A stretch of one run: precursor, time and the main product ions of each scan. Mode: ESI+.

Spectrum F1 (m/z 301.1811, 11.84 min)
over 50%: [194.1414	216.1222	251.1582]
15 to 50%: [123.1152	143.0951	193.1395	202.1047	203.1107	217.1246	245.1502	246.1514	283.1055]
up to 15%: [85.0654	124.1193	144.0975	159.0651	160.0692	165.1066	185.1356	204.1141	218.1296	227.1368	228.1410	231.1409	235.1838	239.0808	250.1527	273.1699]

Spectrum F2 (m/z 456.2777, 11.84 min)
over 50%: [411.2234]
15 to 50%: [196.0947	283.1114	410.1785	433.2090]
up to 15%: [89.0662	99.0420	99.0511	143.1208	155.0731	173.0864	177.1127	199.0967	243.1287	261.1346	265.1595	286.0349	286.0492	305.1640	323.1856	326.6542	331.1652	367.1892	393.1967	410.0142	410.0380]

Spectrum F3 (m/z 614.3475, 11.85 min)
over 50%: [327.1989	398.2751	426.2673]
15 to 50%: [189.0874	299.2048	313.1869	381.2552]
up to 15%: [129.1008	157.0973	174.1239	211.1452	214.1225	225.1558	228.1292	229.1509	238.1498	242.1793	256.1639	282.1695	285.1881	302.1616	324.2208	324.2346	353.2643	354.0252	380.2433	380.2732	383.2461	398.3044	408.2757	426.3255	511.3120	573.1481	599.3915	599.4180	614.3490]

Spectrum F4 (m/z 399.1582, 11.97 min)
over 50%: [347.6561]
15 to 50%: [123.1194	199.1382	200.1427	202.1040	246.1419	283.1119	284.1917	312.1328	317.8842	326.1438	334.7222	348.1627	381.1910	385.2150	390.1618]
up to 15%: [102.0928	143.0849	186.0872	193.1412	197.1546	201.1431	201.1614	215.1339	302.1892	302.2088	306.1959	312.0840	317.8654	339.1571	341.0591	345.2492	347.1537	347.1647	381.1479	381.1662]

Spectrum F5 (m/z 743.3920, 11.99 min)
over 50%: [318.1269]
15 to 50%: [327.2041	398.2770	426.2722	555.2808]
up to 15%: [171.0737	174.1214	189.0862	214.1203	225.1559	238.1184	244.1238	256.1695	256.1932	285.1928	286.1281	299.1992	299.2175	313.1787	313.1950	324.2111	325.1555	327.2234	355.1963	381.2393	397.2428	398.3039	431.1985	472.2289	527.2732	537.2652	539.3159	558.2932	587.3024	725.3365	743.4025]

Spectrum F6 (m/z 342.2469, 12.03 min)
over 50%: [239.1440	297.1881	342.2437]
up to 15%: [72.0826	74.0618	87.0450	89.0589	103.0776	123.1174	128.1147	133.0873	134.0864	143.0948	147.1028	184.1731	202.1061	209.1347	221.1445	229.1498	254.0256	255.0655	283.0936	296.0712	297.2143	301.0754	324.1415]

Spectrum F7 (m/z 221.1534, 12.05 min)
over 50%: [221.1511]
15 to 50%: [165.0936	193.1570]
up to 15%: [57.0729	83.0841	109.1056	111.0744	111.0831	121.0629	133.0991	135.0857	135.1170	137.0922	151.0706	151.0840	153.0866	161.0943	175.0186	175.1042	175.1530	176.0650	179.1024	193.1791	203.0377	203.0708	203.0884	203.1090	203.1392	203.1834	206.1580]

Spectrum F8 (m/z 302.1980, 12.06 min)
over 50%: [302.1973]
15 to 50%: [284.1104]
up to 15%: [81.0716	86.1016	102.0901	123.1187	143.1163	159.0899	162.0782	162.0876	184.1694	194.1411	202.1052	212.0883	217.1275	218.1188	236.0858	240.0862	241.1380	257.1372	284.2083	285.1221	285.1370]

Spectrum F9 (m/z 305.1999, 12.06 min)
over 50%: [123.1161	143.0954	189.1234	193.1377	202.1050	305.1988]
15 to 50%: [102.0912	145.0483	206.1464	216.1210	217.0356	227.1365	246.1231	265.1693	286.1843	302.1892]
up to 15%: [123.0463	172.8635	204.1106	215.1225	217.8887	231.1215	245.1573	271.8336]

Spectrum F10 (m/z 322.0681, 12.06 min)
over 50%: [143.0967	215.1524	250.1544]
15 to 50%: [158.9751	188.9810	190.0385	202.1101	216.1233	227.1440	234.0132	234.0305]
up to 15%: [123.1153	156.1041	160.9916	175.9873	188.0166	192.0102	245.1463]

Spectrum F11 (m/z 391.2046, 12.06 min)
over 50%: [314.1934]
15 to 50%: [149.0269	330.1959	391.2074]
up to 15%: [96.0782	102.0911	120.0818	123.1120	124.1151	147.0786	152.1407	154.1717	167.0343	168.1475	184.1656	207.0356	223.1051	226.0820	257.0185	279.1635	286.1560	286.1712	286.1821	292.1282	302.1794	302.2040	345.1057	369.1445]

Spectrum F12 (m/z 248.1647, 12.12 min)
over 50%: [171.1265	202.1089]
15 to 50%: [81.0677	114.9680	120.0553	123.1172	143.0986	143.9646	145.0555	159.9764	174.9658	188.9797	193.1437	230.0774]
up to 15%: [58.0681	121.0970	130.9851	140.1450	143.0889	156.1064	160.9826	184.1224	189.0209	189.9901	203.0039	203.1111	203.9936	204.0120	205.0731	207.0050	212.0995	213.1034	230.0830	231.1186	234.1770	245.1428]

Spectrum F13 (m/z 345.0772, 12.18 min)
over 50%: [299.0685]
15 to 50%: [202.1071	345.0739]
up to 15%: [81.0707	102.0903	123.1165	143.0948	145.0480	156.1061	169.0939	184.1333	184.1676	185.1674	203.1085	214.1685	227.1412	228.1144	243.1442	245.1504	246.1578	261.1167	271.1625	272.1049	283.0510	283.1311	284.1824	284.8506	285.1853	298.1152	302.1959	303.1952	304.2086	312.7136	317.0758	325.2176	327.2257]

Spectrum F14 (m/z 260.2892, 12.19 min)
over 50%: [202.1060]
15 to 50%: [123.1190	143.0894	169.0555	234.9051]
up to 15%: [162.0681]

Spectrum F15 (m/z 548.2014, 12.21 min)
over 50%: [288.0846]
15 to 50%: [261.1255	315.0483]
up to 15%: [112.0771	120.0750	141.0632	170.1533	226.9693	261.1085	262.1191	262.1371	316.0507	333.0656	368.7580	476.3181	518.3426	530.2158]

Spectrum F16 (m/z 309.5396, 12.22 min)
over 50%: [143.0939	202.1054]
15 to 50%: [123.1175	145.0470	159.0641	183.1451	184.1379	193.1403	216.1187	221.1502	227.1420	238.1650	245.1516	246.1262	250.1551	272.1635	276.1744	302.1918]
up to 15%: [169.0956	204.8008	211.1481	234.1816	246.1418	280.0995	286.6860]

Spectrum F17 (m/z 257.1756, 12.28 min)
over 50%: [158.1165	208.8111]
15 to 50%: [123.1162	171.1251	202.1066	211.1418	236.8317]
up to 15%: [81.0717	140.1460	143.0929	145.0513	145.1227	157.0898	169.0843	185.1222	191.1414	193.1419	203.1167	209.1461	211.1655	212.1622	218.1446	221.1209	227.1351	228.1229	237.1685	239.0838	239.1039	239.1276	245.1523	248.1708]

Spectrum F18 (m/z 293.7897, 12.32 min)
over 50%: [158.9762	202.1057]
15 to 50%: [123.0847	123.1179	143.0935	145.0533	162.0819	171.1226	175.9761	188.0138	193.1369	201.1344	202.0280	202.1220	203.1077	206.0247	216.1204	227.1333	228.1282	243.1458	245.1478	246.1501	248.0757	250.1496	250.9648	258.1397	276.1531	284.1848	285.1936]

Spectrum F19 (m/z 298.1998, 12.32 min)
over 50%: [216.1223	282.0531	298.2018]
up to 15%: [84.0844	159.0658	208.0396	240.1580	249.9887	266.0154	281.0511	284.1819]

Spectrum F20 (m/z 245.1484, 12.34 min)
over 50%: [157.0339	204.0104	217.0667	227.1031	227.1434]
15 to 50%: [102.0898	120.0631	122.0555	123.1149	126.0574	129.0034	143.0022	145.0455	157.0878	157.1225	158.0054	158.0406	158.9804	160.0048	168.1418	181.0939	185.9127	186.9934	187.0277	199.0517	199.0621	201.0620	202.1049	203.1110	228.1333]
up to 15%: [132.0869	159.9860	167.0650	171.0894	188.9868	209.1202]

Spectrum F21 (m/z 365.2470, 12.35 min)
over 50%: [202.1058]
15 to 50%: [123.1185	143.0921	203.1150	245.1485	277.1514	284.1852	284.6884	285.1818	302.1952]
up to 15%: [81.0711	102.0917	136.0751	145.0495	184.1333	193.1439	227.1388	228.1229	265.1704	285.6897	303.1999	315.1683	317.8835	318.2198	325.2202	325.7254	326.2349	334.7206	334.7392	341.2325	345.2311	345.2491	346.1402	346.1702	347.1489	347.2101]

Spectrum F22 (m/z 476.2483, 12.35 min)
over 50%: [262.1283	476.2454]
15 to 50%: [216.1210]
up to 15%: [81.0653	123.1157	187.0542	187.0652	204.0774	211.1439	244.1210	272.0266	272.0440	288.1337	290.0046	302.0331	302.0660	344.2052	440.1462	458.1266]

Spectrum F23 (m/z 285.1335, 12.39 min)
over 50%: [121.0662	129.0542	147.0661	165.0749	197.0653	202.1083	267.1101]
15 to 50%: [69.0359	111.0430	123.1147	145.0450	185.1218	197.0809	227.1424	267.1334	268.1816	272.1893]
up to 15%: [81.0681	83.0530	85.0254	87.0439	91.0429	99.0438	139.1253	143.0899	159.1439	162.0792	179.0537	203.0926	216.1144	218.1528	223.0266	227.0733	239.0564	257.1582	267.1608]

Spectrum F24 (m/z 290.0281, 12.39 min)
over 50%: [202.1066]
15 to 50%: [123.1169	143.0940	145.0491	203.1110	216.1217	245.1477	285.1860]
up to 15%: [81.0713	123.0781	124.1192	144.0660	159.0626	162.0754	169.0934	184.1325	190.1239	193.1369	217.1277	217.8192	223.8189	227.1353	228.1279	234.1775	243.1421	250.1559	284.1884	286.1896]

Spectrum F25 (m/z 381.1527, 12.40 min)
over 50%: [197.0768]
15 to 50%: [202.1118	207.0646	363.1322]
up to 15%: [81.0674	102.0956	123.1159	128.1068	143.0956	145.0553	179.0550	188.1258	193.1388	197.1214	198.9788	202.0745	203.1116	211.1520	222.1058	227.1265	245.1384	284.1732	284.2036	284.6859	302.1972	303.1958	317.8736	318.2170	334.7203	345.1639	345.2216	345.2395	363.1112	363.1627	363.1855	363.1990]

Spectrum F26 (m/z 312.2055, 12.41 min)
over 50%: [254.1720	295.1705	312.2032]
15 to 50%: [131.0685	133.0894	177.1017	202.1117	219.1199	253.0082	295.1950]
up to 15%: [88.0811	89.0630	119.0741	197.0624	207.0275	219.1295	220.0630	221.1411	283.1662]

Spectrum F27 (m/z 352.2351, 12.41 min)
over 50%: [123.1175	202.1080	311.0670]
15 to 50%: [124.1205	143.0947	145.0471	171.1245	184.1361	203.1086	216.1221	227.1427	245.1525	246.1634	250.1540	258.1603	258.1706	267.0725	284.1921	284.6972	285.1773	285.1919	298.7020	312.7161	313.2195]
up to 15%: [81.0714	228.1206	267.0883	301.2157	303.1970	311.0908	324.2141	327.2287	327.2451]

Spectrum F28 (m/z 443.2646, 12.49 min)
over 50%: [233.1244]
up to 15%: [89.0575	103.0386	131.0673	133.0878	147.0643	163.0980	175.1000	177.1122	183.1061	187.1433	191.0937	191.1230	202.1054	207.1185	211.1440	215.1373	216.1186	229.1529	233.0534	235.1169	251.1373	285.1753	311.0922	328.2158	343.1957	351.1713	371.8933	379.1025	379.1259	397.0838	397.1077	402.1010	425.1582	425.2571	443.2702]

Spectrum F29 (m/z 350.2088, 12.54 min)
over 50%: [202.1043	250.1520	350.2065]
15 to 50%: [123.1190	143.0942	184.1343	216.1234	243.1453	332.1111]
up to 15%: [145.0479	156.1034	157.1295	159.0670	176.0893	188.0795	193.1396	224.1388	227.1384	228.1172	237.1150	245.1476	246.1483	263.1565	269.1524	284.1910	284.6889	285.1727	302.1892	302.2016	309.0656	313.6979	314.1523	324.2154	327.2133	332.1901	341.2389]

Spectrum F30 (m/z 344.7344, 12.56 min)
over 50%: [202.1064	284.6855]
15 to 50%: [123.1148	143.0936	145.0494	184.1302	193.1374	203.1089	284.1853	285.1853	302.1974	324.2124	327.2232]
up to 15%: [81.0728	84.0816	95.0816	102.0917	162.0724	193.1488	227.1403	234.1788	243.1423	245.1473	245.1614	246.1534	256.1528	293.1865	299.0934	314.7082	315.2157	325.2148	328.2466	334.7376	344.7303]

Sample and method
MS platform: TripleTOF 5600
Study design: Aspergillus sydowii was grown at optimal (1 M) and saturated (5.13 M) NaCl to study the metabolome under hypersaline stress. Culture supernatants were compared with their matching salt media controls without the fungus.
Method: TripleTOF 5600+ positive, Phenyl-Hexyl nanoLC
Run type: pooled QC
Project: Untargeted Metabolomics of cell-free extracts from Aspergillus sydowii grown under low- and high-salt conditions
